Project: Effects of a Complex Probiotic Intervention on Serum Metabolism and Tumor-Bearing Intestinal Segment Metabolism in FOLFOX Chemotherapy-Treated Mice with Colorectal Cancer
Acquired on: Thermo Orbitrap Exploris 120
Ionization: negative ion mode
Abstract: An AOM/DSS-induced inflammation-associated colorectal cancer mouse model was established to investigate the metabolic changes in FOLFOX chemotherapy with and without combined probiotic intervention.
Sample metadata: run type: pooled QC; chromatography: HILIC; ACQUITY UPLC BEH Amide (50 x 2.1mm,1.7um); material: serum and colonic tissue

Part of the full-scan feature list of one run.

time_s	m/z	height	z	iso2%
102	119.034	3.1e5	-	-
102	200.032	3.0e5	-	-
102	197.021	2.8e5	-	-
102	251.095	2.5e5	-	-
102	229.011	2.5e5	-	-
102	208.028	2.4e5	-	-
102	198.016	1.7e5	-	-
102	337.118	1.4e5	-	-
103	792.585	1.8e6	-	-
103	82.170	1.8e6	-	-
103	883.615	8.1e5	-	-
103	617.270	7.6e5	1	-
103	373.149	6.8e5	-	-
103	185.021	6.5e5	-	-
103	871.422	6.1e5	-	-
103	84.951	5.8e5	-	-
103	75.008	5.5e5	-	-
103	715.572	5.4e5	1	-
103	279.134	5.4e5	-	-
103	226.011	5.4e5	-	-
103	825.519	4.8e5	-	-
103	81.724	4.7e5	-	-
103	793.478	4.5e5	-	-
103	923.592	4.5e5	-	-
103	496.245	4.3e5	-	-
103	869.422	4.1e5	-	-
103	778.569	3.9e5	-	-
103	82.172	3.4e5	-	-
103	853.451	3.4e5	-	-
103	336.176	3.2e5	-	-
103	895.579	3.0e5	-	-
103	163.039	3.0e5	-	-
103	777.566	2.9e5	-	-
103	369.227	2.9e5	-	-
103	809.451	2.8e5	-	-
103	170.081	2.8e5	-	-
103	142.050	2.7e5	-	-
103	855.449	2.6e5	-	-
103	887.396	2.6e5	-	-
103	686.529	2.3e5	-	-
